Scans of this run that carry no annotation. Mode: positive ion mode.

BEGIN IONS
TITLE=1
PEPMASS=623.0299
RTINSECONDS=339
227.9258 21
247.9353 26
269.9382 21
274.9355 21
329.9547 39
331.9495 28
393.9676 40
413.9748 69
415.9746 24
477.9855 40
540.0046 82
541.0018 30
558.0185 36
623.0291 100
END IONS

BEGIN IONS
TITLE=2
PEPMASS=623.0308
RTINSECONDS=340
186.9647 11
247.9306 13
351.9593 18
391.9738 11
393.9719 25
413.9742 16
415.9719 21
455.9884 22
475.9947 21
477.9871 15
478.9814 13
540.0065 73
558.0118 16
623.0320 100
END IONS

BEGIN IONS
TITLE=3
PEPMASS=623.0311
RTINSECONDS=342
168.0055 23
267.9402 25
290.9256 24
331.9527 36
334.9330 20
351.9594 33
393.9705 33
395.9622 19
414.9643 19
415.9742 38
477.9915 36
540.0046 69
558.0145 29
623.0355 100
END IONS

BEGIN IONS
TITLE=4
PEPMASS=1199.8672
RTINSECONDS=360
415.2827 100
416.2854 28
417.2883 4
433.2921 9
434.2945 3
807.5740 44
808.5758 22
809.5795 6
END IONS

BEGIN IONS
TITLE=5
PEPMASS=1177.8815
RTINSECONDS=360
339.2691 11
340.2716 4
357.2816 100
358.2831 57
359.2848 6
375.2893 16
376.2925 4
785.5941 70
786.5958 58
787.5969 14
END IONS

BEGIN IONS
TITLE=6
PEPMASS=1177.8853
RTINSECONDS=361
243.2106 3
339.2686 16
340.2715 4
357.2819 100
357.8988 4
358.2835 64
359.2859 7
375.2894 22
376.2921 5
785.5946 73
786.5969 59
787.5977 17
END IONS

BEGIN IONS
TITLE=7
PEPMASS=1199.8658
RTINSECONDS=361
415.2832 100
416.2852 26
417.2867 3
433.2927 11
807.5737 53
808.5756 24
809.5782 6
END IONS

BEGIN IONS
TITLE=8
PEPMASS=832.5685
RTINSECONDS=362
268.2638 4
299.2586 41
300.2607 10
379.2227 3
422.2671 4
440.2779 100
441.2810 21
442.2825 3
END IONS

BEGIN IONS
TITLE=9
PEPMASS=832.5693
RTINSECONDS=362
299.2588 37
300.2607 8
422.2677 4
440.2780 100
441.2803 20
442.2816 3
END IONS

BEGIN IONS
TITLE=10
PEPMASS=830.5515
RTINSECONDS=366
155.0080 5
216.0627 4
299.2589 45
300.2612 11
355.2611 4
379.2242 6
422.2627 7
423.2690 5
437.1913 12
438.1936 6
440.2765 100
441.2795 25
448.2438 4
463.2060 4
END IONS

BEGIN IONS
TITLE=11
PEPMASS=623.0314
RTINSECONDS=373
329.9554 30
331.9520 82
351.9638 56
353.9517 48
364.2077 26
393.9754 60
395.9639 26
413.9774 54
455.9902 25
457.9815 34
477.9884 31
540.0083 100
558.0174 47
623.0308 92
END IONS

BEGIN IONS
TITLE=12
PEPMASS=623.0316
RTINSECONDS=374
274.9279 16
289.9374 20
331.9558 25
371.9633 20
393.9723 47
395.9698 18
413.9777 30
415.9732 35
455.9862 37
475.9911 18
477.9912 36
540.0070 84
558.0180 34
623.0308 100
END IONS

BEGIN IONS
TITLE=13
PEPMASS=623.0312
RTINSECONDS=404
269.9378 23
270.9791 22
274.9253 24
329.9562 32
393.9748 40
413.9791 28
455.9844 28
475.9962 53
477.9893 54
540.0038 96
541.0244 24
558.0185 51
621.3008 39
623.0308 100
END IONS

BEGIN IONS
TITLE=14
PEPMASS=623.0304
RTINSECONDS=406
269.9382 22
289.9428 27
311.9412 27
331.9518 24
393.9716 57
413.9771 27
415.9662 21
455.9843 29
475.9919 28
477.9912 39
540.0026 52
541.0261 19
558.0209 36
623.0327 100
END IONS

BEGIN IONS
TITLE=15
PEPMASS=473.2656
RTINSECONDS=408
136.9306 13
154.9412 17
195.0007 13
290.9296 18
308.9458 20
310.9483 14
313.2746 69
326.9531 14
353.2657 16
364.9712 21
415.2212 47
433.2311 100
449.1979 28
467.2075 17
END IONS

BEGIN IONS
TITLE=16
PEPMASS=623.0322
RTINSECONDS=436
287.9467 18
309.2344 29
331.9557 38
339.2797 21
341.2636 26
351.9615 31
353.1640 30
393.9694 20
413.9774 24
477.9874 50
540.0032 64
541.0089 20
558.0163 30
623.0300 100
END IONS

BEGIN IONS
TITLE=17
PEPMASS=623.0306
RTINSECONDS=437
287.9498 24
289.9420 38
329.9601 31
331.9515 22
351.9642 44
373.9613 22
393.9695 72
413.9728 28
455.9861 23
475.9893 27
477.9906 31
540.0060 45
558.0174 24
623.0295 100
END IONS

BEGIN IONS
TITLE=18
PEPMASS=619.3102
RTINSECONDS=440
245.9324 29
290.9270 29
331.9536 41
351.9603 33
393.9683 67
413.9767 29
415.9765 37
455.9806 45
475.9903 63
477.9921 29
540.0023 96
558.0165 68
601.4285 33
619.3086 100
END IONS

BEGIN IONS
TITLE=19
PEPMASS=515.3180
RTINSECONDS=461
146.0907 4
173.0177 11
176.9924 9
229.0510 12
494.2942 4
495.3022 6
513.4354 6
515.3187 100
END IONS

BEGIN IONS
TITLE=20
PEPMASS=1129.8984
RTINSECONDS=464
149.1319 3
195.1387 4
209.1538 3
249.1849 5
323.2729 5
341.2841 14
342.2873 4
359.2954 100
360.2979 23
735.5901 8
736.5923 4
753.6028 43
754.6054 20
755.6052 5
END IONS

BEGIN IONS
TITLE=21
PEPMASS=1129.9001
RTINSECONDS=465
163.1478 5
195.1392 4
209.1543 4
245.2280 4
249.1839 4
323.2739 6
341.2843 12
359.2955 100
360.2982 23
735.5913 7
736.5968 4
753.6028 37
754.6052 18
755.6069 5
END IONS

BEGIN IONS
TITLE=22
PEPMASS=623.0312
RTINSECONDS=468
125.9919 21
290.9256 28
309.9512 17
311.2557 18
331.9482 17
351.9588 21
393.9660 43
413.9778 35
455.9808 43
457.9781 21
475.9957 21
477.9865 46
540.0035 96
623.0309 100
END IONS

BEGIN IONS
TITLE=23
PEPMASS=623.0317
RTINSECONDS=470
204.9754 34
269.9356 33
290.9242 29
319.2204 33
336.9515 33
351.9613 40
373.9688 30
413.9786 37
415.9722 48
475.9903 31
477.9892 38
540.0073 85
558.0145 33
623.0328 100
END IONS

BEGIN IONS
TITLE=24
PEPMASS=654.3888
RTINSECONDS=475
335.1803 15
416.0386 18
595.3738 22
596.3812 16
634.2689 14
654.3882 100
END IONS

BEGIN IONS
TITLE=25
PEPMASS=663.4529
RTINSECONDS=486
245.2265 13
279.2331 16
343.1599 27
345.1756 100
346.1773 12
347.1734 44
348.1758 16
363.1898 35
365.1844 30
366.2082 22
366.2962 11
367.1819 9
381.1960 12
663.4538 88
END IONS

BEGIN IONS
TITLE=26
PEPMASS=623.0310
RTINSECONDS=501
283.2634 48
321.2397 32
333.9497 31
353.9556 24
391.9707 26
393.9705 35
413.9729 63
415.9710 25
475.9943 32
477.9931 32
478.9874 25
540.0038 93
558.0178 55
623.0338 100
END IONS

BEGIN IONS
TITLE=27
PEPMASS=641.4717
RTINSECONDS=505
158.0780 9
220.0316 8
274.0667 11
321.2430 6
322.2486 7
341.1387 8
343.2224 100
344.2252 29
621.4564 7
639.4067 5
END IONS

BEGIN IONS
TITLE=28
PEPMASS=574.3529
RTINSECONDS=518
112.0382 13
133.0616 19
139.0480 14
144.0108 14
156.0480 9
169.0598 10
201.0288 10
202.0544 39
214.0806 18
226.0819 23
234.0545 17
276.0654 100
277.0686 22
442.2996 16
END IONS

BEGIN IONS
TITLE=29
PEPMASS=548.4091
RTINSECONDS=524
131.0699 12
155.0102 8
200.1075 8
214.1233 4
226.1257 4
227.2364 6
260.1286 8
261.1329 6
261.2193 5
267.0617 12
272.1293 21
384.3612 6
502.4007 8
548.4084 100
END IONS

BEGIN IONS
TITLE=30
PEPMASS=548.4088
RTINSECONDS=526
131.0723 6
193.0291 8
214.1323 8
246.1086 6
267.0617 6
272.1301 28
273.2202 10
502.4020 6
548.4099 100
END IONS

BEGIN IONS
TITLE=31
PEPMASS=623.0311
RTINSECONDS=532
186.9627 25
267.9388 40
289.9379 24
331.9542 25
343.1398 29
345.1414 31
353.9572 32
455.9892 47
479.2360 25
540.0056 73
541.0058 29
558.0164 32
559.0565 24
623.0311 100
END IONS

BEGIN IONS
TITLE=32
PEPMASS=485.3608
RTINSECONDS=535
168.0374 4
194.1197 5
206.1130 4
313.2714 4
433.3068 4
449.2836 4
482.3946 23
483.3032 5
483.4021 14
485.3601 100
END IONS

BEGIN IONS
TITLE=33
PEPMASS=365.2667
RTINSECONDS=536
165.0353 6
174.9898 6
279.1021 5
283.1407 14
285.1285 6
299.1273 8
301.1426 12
319.1553 13
320.1587 6
337.1708 6
342.1710 12
363.1355 8
363.2903 6
365.2670 100
END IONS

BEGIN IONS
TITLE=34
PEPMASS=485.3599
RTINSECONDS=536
116.0179 6
130.0483 6
162.0219 17
208.1335 5
341.1487 6
433.3110 10
451.3198 6
482.3976 22
483.3957 14
485.3588 100
END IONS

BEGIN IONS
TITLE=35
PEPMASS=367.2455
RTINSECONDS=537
297.1689 8
299.1299 5
303.1464 7
319.1563 10
321.1578 7
342.1736 5
365.1487 8
365.2642 43
367.2444 100
END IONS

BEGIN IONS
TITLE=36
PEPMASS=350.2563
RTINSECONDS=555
109.0974 9
221.2256 9
239.2352 47
240.2413 13
257.2485 13
313.2722 100
314.2795 26
331.2854 36
332.2868 8
END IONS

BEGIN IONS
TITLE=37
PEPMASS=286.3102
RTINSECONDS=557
111.1160 8
137.1397 5
153.1265 6
187.1709 7
208.2135 7
224.2140 6
225.2181 6
243.2326 100
244.2359 41
245.2413 8
261.2408 44
262.2403 7
284.2914 5
286.3102 64
END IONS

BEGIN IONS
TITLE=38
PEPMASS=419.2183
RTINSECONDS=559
145.0055 11
207.1397 12
299.1785 100
300.1797 18
301.1761 49
302.1795 12
327.1773 21
329.1712 13
345.1863 44
346.1873 14
347.1816 12
401.2096 23
403.2151 16
419.2214 73
END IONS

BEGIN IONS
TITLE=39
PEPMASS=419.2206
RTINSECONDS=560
201.0759 11
299.1801 95
300.1847 21
301.1775 74
302.1841 16
327.1724 30
329.1698 11
330.1747 9
345.1839 35
346.1881 16
347.1815 29
401.2076 23
402.2181 10
419.2192 100
END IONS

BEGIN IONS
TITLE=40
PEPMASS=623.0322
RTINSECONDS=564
248.9136 24
289.9456 33
331.9574 22
351.9604 20
413.9740 27
415.9661 21
455.9904 22
477.9886 37
540.0057 60
558.0121 16
623.0306 100
END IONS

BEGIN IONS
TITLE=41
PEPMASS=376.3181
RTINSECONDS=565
121.1018 13
135.1145 17
247.2421 14
248.2407 26
265.2514 100
266.2545 24
339.2919 59
340.2923 17
357.2969 12
374.3008 45
376.3168 80
END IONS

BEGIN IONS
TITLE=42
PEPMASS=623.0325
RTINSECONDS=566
246.9294 30
248.9865 30
289.9467 27
311.9462 37
331.9484 37
393.9764 32
413.9783 31
415.9818 46
434.9797 28
477.9891 78
540.0081 89
558.0106 95
620.4871 36
623.0327 100
END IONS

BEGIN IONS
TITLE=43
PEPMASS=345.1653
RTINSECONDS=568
147.0055 7
159.0223 9
163.0169 7
173.0373 7
175.0372 8
187.0527 10
215.0805 9
297.1646 24
299.1624 10
325.1605 8
326.1600 7
327.1560 11
343.1691 100
345.1676 66
END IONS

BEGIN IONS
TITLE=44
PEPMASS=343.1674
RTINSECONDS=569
149.0006 5
159.0222 8
163.0197 9
173.0358 5
186.0460 5
187.0517 5
227.0867 9
229.0988 6
297.1625 35
299.1620 12
300.1666 5
325.1587 11
327.1560 11
343.1689 100
END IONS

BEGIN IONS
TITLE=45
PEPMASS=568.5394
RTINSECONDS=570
113.0976 12
131.0718 7
152.0043 5
170.1540 91
171.1566 11
184.1683 6
211.0413 13
267.0605 6
382.3686 12
439.4188 5
456.4529 4
550.5291 5
551.5023 6
568.5421 100
END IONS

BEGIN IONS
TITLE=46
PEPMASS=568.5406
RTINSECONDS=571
113.1021 4
152.0097 3
170.1544 79
171.1577 11
187.1764 3
241.2309 5
382.3668 7
439.4159 4
456.4530 4
568.5392 100
END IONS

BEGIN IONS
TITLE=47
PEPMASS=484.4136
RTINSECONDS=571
163.1340 4
168.0381 5
196.1320 13
208.1326 8
438.4145 8
482.3468 5
482.5226 13
484.4137 100
END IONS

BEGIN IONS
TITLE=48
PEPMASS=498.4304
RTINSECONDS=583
177.0915 5
210.1493 14
222.1504 22
236.1651 4
355.2744 7
495.5627 4
496.4277 4
498.4303 100
END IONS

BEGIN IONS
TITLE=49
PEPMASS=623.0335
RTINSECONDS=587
267.9380 28
274.9369 38
289.9479 59
331.9528 32
351.9564 49
369.1724 34
373.9646 67
393.9772 56
455.9796 33
475.9968 51
477.9824 37
495.9976 28
540.0046 43
623.0297 100
END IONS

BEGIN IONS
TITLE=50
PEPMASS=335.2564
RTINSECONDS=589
333.2740 2
335.2564 100
END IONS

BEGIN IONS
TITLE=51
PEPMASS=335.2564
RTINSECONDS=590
335.2556 100
END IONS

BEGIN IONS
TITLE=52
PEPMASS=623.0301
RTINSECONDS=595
477.9842 24
540.0020 80
623.0282 100
END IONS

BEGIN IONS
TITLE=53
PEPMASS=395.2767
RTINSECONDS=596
133.1006 6
177.0097 5
189.0071 7
253.1964 5
313.1644 6
315.1542 5
331.1744 9
347.1915 4
367.2023 6
368.1941 5
369.1884 5
374.1966 4
393.2954 12
395.2765 100
END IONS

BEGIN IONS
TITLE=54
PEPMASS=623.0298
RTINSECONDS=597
287.9478 27
288.9547 18
288.9934 22
290.9265 19
331.9574 21
391.9711 24
413.9739 38
415.9755 19
455.9846 20
475.9995 28
477.9912 24
540.0032 76
558.0181 24
623.0300 100
END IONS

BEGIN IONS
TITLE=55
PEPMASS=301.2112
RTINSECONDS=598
97.1014 6
131.1058 7
160.1474 5
222.2270 5
239.2319 11
240.2408 13
241.2401 9
257.2466 33
258.2511 100
259.2516 20
275.2550 10
276.2588 32
299.2888 6
301.2103 47
END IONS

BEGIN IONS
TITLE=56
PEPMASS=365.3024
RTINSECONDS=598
363.2856 17
365.3019 100
END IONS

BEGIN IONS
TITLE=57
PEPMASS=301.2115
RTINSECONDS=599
95.0844 7
118.0921 7
163.1509 6
180.1805 4
187.1682 4
239.2395 9
240.2414 17
257.2474 41
258.2507 100
259.2547 13
275.2610 7
276.2629 17
301.2108 40
END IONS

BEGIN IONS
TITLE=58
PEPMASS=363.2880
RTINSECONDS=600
319.1432 2
363.2871 100
END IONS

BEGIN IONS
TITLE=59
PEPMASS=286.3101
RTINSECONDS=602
227.0347 7
284.2948 100
286.3090 35
END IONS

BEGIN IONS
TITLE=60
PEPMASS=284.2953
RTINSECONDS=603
144.1381 2
284.2952 100
END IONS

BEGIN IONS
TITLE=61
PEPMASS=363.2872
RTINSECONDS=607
363.2872 100
END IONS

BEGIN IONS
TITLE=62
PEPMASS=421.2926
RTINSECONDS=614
165.0911 11
187.1488 5
245.1875 8
381.2900 6
383.1570 5
403.3516 10
419.2195 5
421.2919 100
END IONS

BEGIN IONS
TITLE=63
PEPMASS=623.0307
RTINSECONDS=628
289.9406 52
290.0104 31
294.9444 30
331.9524 30
349.9712 31
352.9404 31
371.9684 37
373.9621 36
393.9688 49
455.9877 33
477.9805 43
540.0094 84
558.0193 100
623.0252 59
END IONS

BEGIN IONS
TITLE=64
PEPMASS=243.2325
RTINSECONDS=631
191.1778 4
243.2321 100
END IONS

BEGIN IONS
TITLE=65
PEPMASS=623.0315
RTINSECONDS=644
329.9650 33
339.2911 26
351.9541 31
352.9379 26
393.9690 63
413.9758 33
415.9772 28
455.9890 26
475.9900 36
540.0070 94
620.3669 41
621.4478 44
623.0266 100
END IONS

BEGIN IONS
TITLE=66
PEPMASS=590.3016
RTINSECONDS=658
273.1248 5
273.1577 4
288.1472 25
289.1499 5
301.1550 100
302.1577 20
588.2932 33
590.3011 3
END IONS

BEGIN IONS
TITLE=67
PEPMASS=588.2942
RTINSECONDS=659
273.1233 9
273.1599 4
288.1476 26
289.1505 7
301.1550 100
302.1579 15
588.2928 33
END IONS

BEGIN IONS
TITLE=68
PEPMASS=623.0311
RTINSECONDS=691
101.0687 31
269.9363 34
339.2935 22
351.9669 29
373.9668 29
393.9691 39
413.9753 31
455.9864 43
475.9824 33
477.9903 33
540.0093 100
557.9966 26
558.0253 51
623.0297 79
END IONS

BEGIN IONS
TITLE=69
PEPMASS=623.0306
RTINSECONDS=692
292.9197 29
354.9356 32
393.9695 96
395.9684 30
413.9812 34
451.3394 50
455.9902 41
457.9932 36
475.9916 39
476.9892 42
477.9933 27
540.0013 93
558.0138 36
623.0308 100
END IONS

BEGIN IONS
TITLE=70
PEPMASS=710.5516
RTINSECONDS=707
149.1345 11
157.1009 9
157.1266 10
158.0832 12
177.1275 11
189.1643 8
201.1640 8
215.1801 8
258.1721 8
279.2325 10
339.2648 25
414.2996 100
415.3043 31
430.2912 12
END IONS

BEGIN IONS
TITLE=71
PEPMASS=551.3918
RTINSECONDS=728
215.0183 14
237.1481 5
327.1433 10
328.1393 5
439.2698 4
440.2669 7
508.5441 9
509.5442 5
536.5164 4
551.3922 100
END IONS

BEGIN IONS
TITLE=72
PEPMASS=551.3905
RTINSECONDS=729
215.0170 8
299.3644 7
327.1398 16
393.2558 10
439.2592 12
508.5424 17
509.5506 6
551.3907 100
END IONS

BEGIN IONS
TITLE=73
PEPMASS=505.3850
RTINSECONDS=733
165.0944 20
256.2639 100
284.2956 70
340.3636 16
458.2897 17
503.2779 29
503.4026 11
505.3899 50
END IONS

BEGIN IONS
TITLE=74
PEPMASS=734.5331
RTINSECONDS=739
184.0741 6
213.1614 4
304.1924 5
319.2386 6
337.2499 4
412.2833 17
414.2948 13
415.3014 8
454.2927 11
455.2926 6
564.5027 6
565.5151 5
696.5446 5
734.5330 100
END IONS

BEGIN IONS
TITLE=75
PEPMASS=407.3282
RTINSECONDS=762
405.1761 6
407.3289 100
END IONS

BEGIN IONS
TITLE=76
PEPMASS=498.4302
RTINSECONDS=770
232.1332 28
233.1426 12
495.5684 34
496.4436 6
496.5516 7
498.4311 100
END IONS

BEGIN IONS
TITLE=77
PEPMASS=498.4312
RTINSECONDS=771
232.1331 30
233.1319 7
234.1445 9
495.5658 13
496.4503 5
496.5452 12
496.5742 11
498.4319 100
END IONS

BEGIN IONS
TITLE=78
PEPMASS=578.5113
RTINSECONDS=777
576.4586 31
578.5129 100
END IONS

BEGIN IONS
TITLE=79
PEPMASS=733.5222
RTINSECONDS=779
161.1331 16
201.1703 14
215.1794 16
332.2244 21
336.2311 15
339.2715 20
414.3004 100
415.3015 63
432.3079 29
454.2969 15
455.2928 25
476.2766 15
731.5894 15
733.5252 52
END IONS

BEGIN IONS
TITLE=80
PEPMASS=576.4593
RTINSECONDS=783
573.3614 5
576.4598 100
END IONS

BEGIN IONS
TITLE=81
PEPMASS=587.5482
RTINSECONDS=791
585.4432 7
587.5469 100
END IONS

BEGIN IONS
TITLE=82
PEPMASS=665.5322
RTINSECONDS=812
115.0325 7
325.2360 8
353.2712 9
463.3441 7
663.5327 11
665.5313 100
END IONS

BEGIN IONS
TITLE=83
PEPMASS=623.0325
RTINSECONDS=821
267.9415 29
289.9510 24
290.9241 18
292.9227 25
331.9571 20
391.9777 23
393.9696 34
415.9714 27
455.9905 31
475.9932 22
477.9934 25
540.0026 100
558.0272 40
623.0310 88
END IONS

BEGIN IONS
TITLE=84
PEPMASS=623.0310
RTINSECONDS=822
287.9448 26
289.9415 47
311.9447 30
331.9468 65
351.9599 30
391.9845 34
393.9786 25
413.9778 41
415.9727 32
475.9939 71
477.9911 42
540.0059 100
541.0123 48
623.0323 95
END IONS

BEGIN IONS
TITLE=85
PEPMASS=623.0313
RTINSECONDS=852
287.9443 24
290.9243 24
309.9534 19
331.9518 34
351.9626 21
393.9698 52
413.9780 23
455.9901 36
475.9914 28
477.9920 33
540.0062 66
541.0123 20
558.0168 22
623.0336 100
END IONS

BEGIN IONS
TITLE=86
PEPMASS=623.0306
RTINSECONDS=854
287.9464 16
289.9384 16
311.9422 15
331.9568 18
393.9716 39
413.9759 27
415.9748 14
455.9912 22
457.9880 15
475.9926 19
477.9864 43
540.0052 85
558.0135 38
623.0313 100
END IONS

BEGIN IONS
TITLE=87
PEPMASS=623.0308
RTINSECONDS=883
245.9396 23
290.9265 25
331.9550 25
351.9601 27
373.9606 26
393.9719 39
413.9782 31
415.9702 22
455.9871 48
475.9938 42
477.9887 44
540.0049 93
558.0168 29
623.0283 100
END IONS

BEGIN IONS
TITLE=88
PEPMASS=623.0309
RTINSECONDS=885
274.9330 33
287.9472 29
289.9431 34
351.9615 43
353.9548 23
373.9604 34
393.9739 50
413.9771 36
455.9888 57
475.9909 57
477.9883 80
540.0069 100
558.0179 68
623.0338 99
END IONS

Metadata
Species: Homo sapiens
MS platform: maXis
Study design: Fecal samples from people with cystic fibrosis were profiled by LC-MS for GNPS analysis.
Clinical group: cystic fibrosis
Material: feces
Dataset: CF Fecal study
Keywords: cystic fibrosis, fecal
